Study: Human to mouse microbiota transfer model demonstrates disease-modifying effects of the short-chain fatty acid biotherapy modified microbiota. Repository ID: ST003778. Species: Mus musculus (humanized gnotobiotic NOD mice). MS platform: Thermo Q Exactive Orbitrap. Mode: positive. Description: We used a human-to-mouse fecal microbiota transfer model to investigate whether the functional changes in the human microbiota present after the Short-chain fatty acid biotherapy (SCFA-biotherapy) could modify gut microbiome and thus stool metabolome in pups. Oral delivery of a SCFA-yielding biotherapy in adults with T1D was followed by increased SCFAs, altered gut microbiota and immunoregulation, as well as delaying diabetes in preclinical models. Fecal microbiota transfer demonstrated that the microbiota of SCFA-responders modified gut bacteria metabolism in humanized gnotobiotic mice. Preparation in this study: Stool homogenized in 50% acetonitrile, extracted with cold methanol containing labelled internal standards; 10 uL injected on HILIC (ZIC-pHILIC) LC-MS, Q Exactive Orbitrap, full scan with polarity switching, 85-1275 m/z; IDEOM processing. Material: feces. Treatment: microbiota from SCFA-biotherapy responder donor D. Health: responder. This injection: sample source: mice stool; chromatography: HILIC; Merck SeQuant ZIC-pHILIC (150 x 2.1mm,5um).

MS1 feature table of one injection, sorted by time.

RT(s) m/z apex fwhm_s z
167 141.114 1.3e6 105 1
185 580.535 1.9e6 21 1
185 655.526 1.6e6 20 -
186 561.489 3.0e6 24 1
186 576.504 1.9e6 18 -
186 540.464 1.7e6 29 -
186 563.503 1.4e6 17 1
186 740.518 1.4e6 19 -
186 552.501 1.3e6 36 -
186 642.505 1.2e6 24 -
187 568.495 4.9e6 26 -
187 571.506 1.1e6 21 -
188 554.479 5.4e6 26 1
188 658.538 4.2e6 29 -
188 672.553 2.0e6 22 -
188 559.473 1.5e6 20 1
189 641.512 3.3e6 21 -
189 577.481 2.6e6 23 -
190 627.497 1.1e6 36 -
191 612.520 3.9e6 24 1
191 592.495 3.3e6 23 1
191 610.505 2.5e6 30 1
191 556.492 1.7e6 20 1
191 586.508 1.4e6 22 1
191 728.608 1.3e6 17 1
191 663.453 4.1e6 13 1
191 684.552 2.5e6 22 1
191 682.538 2.4e6 15 -
191 610.185 1.8e6 12 1
191 659.542 1.8e6 23 -
191 644.515 1.8e6 25 1
191 579.504 1.7e6 13 -
191 575.467 1.6e6 23 -
191 660.557 1.4e6 7 -
191 684.204 1.1e6 14 1
191 629.518 1.1e6 14 -
192 650.536 2.2e6 18 -
192 656.528 1.3e6 22 -
192 739.502 1.3e6 29 -
192 686.591 1.1e6 22 1
